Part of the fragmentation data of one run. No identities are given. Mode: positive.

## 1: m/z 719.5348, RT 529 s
- big peaks (30-100%): 719.5358
- mid-size peaks (5-30%): 369.3515, 370.3560, 684.5969, 702.5542
- small peaks (0-5%): 333.2063, 334.2096, 427.3542, 428.3588, 441.2936, 445.3708, 446.3752, 616.1741, 617.1747, 618.1798, 660.1356

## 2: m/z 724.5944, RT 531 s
- big peaks (30-100%): 369.3496, 370.3551, 371.3580
- mid-size peaks (5-30%): 355.1873, 356.1900, 664.4686, 671.5566, 689.5737, 707.5071, 707.5864
- small peaks (0-5%): 301.2129, 385.3542, 429.3703, 637.5539, 707.4785, 707.5369

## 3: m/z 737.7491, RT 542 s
- big peaks (30-100%): 737.7496
- mid-size peaks (5-30%): 59.0626, 88.1126, 579.5365, 632.6300, 650.6444, 702.5740, 720.5237
- small peaks (0-5%): 178.9979, 264.2649, 432.2853, 450.3067, 619.5059, 677.5089, 684.5472, 720.4727, 720.5852, 720.6167

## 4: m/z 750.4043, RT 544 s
- big peaks (30-100%): 709.3769
- mid-size peaks (5-30%): 88.1125, 617.1802, 750.4070

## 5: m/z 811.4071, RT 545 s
- big peaks (30-100%): 811.4050
- mid-size peaks (5-30%): 184.0720, 709.3790

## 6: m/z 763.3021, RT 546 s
- big peaks (30-100%): 616.1765
- mid-size peaks (5-30%): 763.3049
- small peaks (0-5%): 703.2882

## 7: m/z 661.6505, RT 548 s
- big peaks (30-100%): 626.6141
- mid-size peaks (5-30%): 301.1400, 346.3366, 360.3519, 661.6452

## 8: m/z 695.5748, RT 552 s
- big peaks (30-100%): 369.3512, 580.5376, 695.5718
- small peaks (0-5%): 327.2316

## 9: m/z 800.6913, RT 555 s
- big peaks (30-100%): 800.6799
- mid-size peaks (5-30%): 88.1132, 391.2839, 392.2888, 393.2908, 680.6224, 740.6230
- small peaks (0-5%): 149.0238, 150.0275, 184.0708, 640.6394, 682.6091, 682.6527, 759.5591, 759.5883, 782.5363, 782.5659, 782.5914

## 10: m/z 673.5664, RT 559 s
- big peaks (30-100%): 638.6140
- mid-size peaks (5-30%): 358.3386, 369.3487, 370.3566, 371.3585

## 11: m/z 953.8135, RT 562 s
- big peaks (30-100%): 279.1568, 640.6257, 675.6622
- mid-size peaks (5-30%): 205.0844, 658.6367

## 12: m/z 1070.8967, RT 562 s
- big peaks (30-100%): 413.2661, 680.6186, 1070.8857
- small peaks (0-5%): 663.4515

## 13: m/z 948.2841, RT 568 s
- big peaks (30-100%): 948.2895
- small peaks (0-5%): 59.0630, 670.5951, 710.5712, 808.5690, 828.5602, 844.5215, 863.5959, 866.0157, 887.9650, 888.5772, 888.6104, 888.6533, 931.5588, 931.6906, 931.7757, 931.8052, 945.7175

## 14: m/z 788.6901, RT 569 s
- big peaks (30-100%): 788.6821
- mid-size peaks (5-30%): 102.1274, 184.0722
- small peaks (0-5%): 185.0753, 369.3497, 489.3908, 491.4055, 493.4177, 515.4044, 517.4204, 547.4640, 573.4845, 575.5017, 599.5071, 601.5197, 687.5660, 771.6483, 786.1735

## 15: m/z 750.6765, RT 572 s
- big peaks (30-100%): 750.6743
- mid-size peaks (5-30%): 88.1129

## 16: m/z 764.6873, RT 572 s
- big peaks (30-100%): 579.5323, 764.6885
- mid-size peaks (5-30%): 102.1269, 616.1729, 617.1805
- small peaks (0-5%): 369.3547, 663.5738

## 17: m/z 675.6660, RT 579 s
- big peaks (30-100%): 616.1751, 640.6277
- mid-size peaks (5-30%): 360.3520, 675.6653

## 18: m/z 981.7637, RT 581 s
- big peaks (30-100%): 981.7707
- mid-size peaks (5-30%): 221.0832, 281.0508, 355.0682, 356.0711, 429.0876, 430.0860, 431.0867, 503.1037, 504.1086, 505.1055
- small peaks (0-5%): 282.0522, 283.0474, 341.0178, 342.0195, 357.0667, 415.0342, 965.2494

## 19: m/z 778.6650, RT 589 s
- big peaks (30-100%): 743.6204, 778.6619
- mid-size peaks (5-30%): 221.0487, 473.3291, 725.6001, 761.6306
- small peaks (0-5%): 237.0415, 461.3008, 491.3387, 507.4382, 731.5839

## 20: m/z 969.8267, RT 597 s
- big peaks (30-100%): 623.5029, 624.5065, 647.5030, 648.5072, 650.5221, 952.7488
- mid-size peaks (5-30%): 269.2254, 311.2366, 337.2731, 338.2766, 339.2888, 622.4869, 649.5190, 670.4906, 671.5015, 672.5029, 966.6736
- small peaks (0-5%): 340.2911

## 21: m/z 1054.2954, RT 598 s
- big peaks (30-100%): 1054.2987
- mid-size peaks (5-30%): 355.0694, 429.0917
- small peaks (0-5%): 184.0725, 185.0755, 207.0313, 221.0841, 281.0518, 295.1027, 341.0194, 369.1235, 415.0328, 503.1054, 577.1245, 1037.2623, 1037.2948

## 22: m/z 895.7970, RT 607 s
- big peaks (30-100%): 549.4858, 550.4896, 576.5041, 622.4895, 878.7290
- mid-size peaks (5-30%): 311.2379, 313.2735, 573.4889, 574.4872, 575.5032, 596.4709, 597.4901, 598.4904, 599.5001, 621.4840, 623.4995, 624.5023, 650.5220

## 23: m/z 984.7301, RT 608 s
- big peaks (30-100%): 902.7239, 926.7266

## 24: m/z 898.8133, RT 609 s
- big peaks (30-100%): 598.4896, 599.4963, 600.5059, 601.5106, 602.5209, 603.5236, 881.7487
- mid-size peaks (5-30%): 575.4935, 576.5057, 577.5076, 597.4851, 624.5058, 625.5098, 627.5262, 863.7335, 895.9068
- small peaks (0-5%): 574.4923, 626.5195

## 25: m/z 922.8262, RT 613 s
- big peaks (30-100%): 575.5024, 601.5174, 623.5035, 625.5180, 649.5182, 905.7589
- mid-size peaks (5-30%): 269.2263, 287.2366, 313.2566, 337.2738, 339.2894, 573.4878, 577.5106, 599.5030, 627.5350, 651.5359, 887.7482, 919.8394

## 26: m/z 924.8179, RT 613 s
- big peaks (30-100%): 576.5070, 577.5099, 602.5226, 603.5261, 625.5118, 626.5224, 627.5255, 651.5257, 907.7673
- mid-size peaks (5-30%): 313.2527, 575.5005, 601.5165, 623.5012, 624.5069, 649.5157, 650.5220, 889.7497, 921.8317

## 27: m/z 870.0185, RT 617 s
- big peaks (30-100%): 782.5633
- mid-size peaks (5-30%): 265.2685, 549.4647, 551.4970, 571.4698, 573.4884, 575.4963, 577.5236, 587.5850, 597.4978, 599.4851, 603.5325, 783.5716, 811.6652, 812.6152, 851.7095, 851.7589, 852.7384

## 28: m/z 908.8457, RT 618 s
- big peaks (30-100%): 890.8315, 908.8382
- mid-size peaks (5-30%): 264.2674, 586.5925, 604.5984

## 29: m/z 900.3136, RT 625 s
- big peaks (30-100%): 577.5181, 578.5223, 579.5254, 626.5239, 883.7668
- mid-size peaks (5-30%): 269.2263, 287.2346, 288.2399, 313.2733, 339.2893, 576.5021, 599.5018, 600.5049, 601.5131, 603.5314, 625.5200, 627.5264, 882.7643

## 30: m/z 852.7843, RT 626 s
- big peaks (30-100%): 852.7817
- mid-size peaks (5-30%): 552.4974, 553.5028, 554.5128, 577.5074, 578.5075, 579.5107
- small peaks (0-5%): 550.4858, 551.4842, 555.5125, 576.5007, 580.5226, 581.5320, 607.5439, 801.6211, 817.6649, 835.7712

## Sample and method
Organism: Mus musculus
This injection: treatment: high-fat diet plus streptozotocin; time: 16 weeks of age; material: plasma; strain: C57BL/6
Study: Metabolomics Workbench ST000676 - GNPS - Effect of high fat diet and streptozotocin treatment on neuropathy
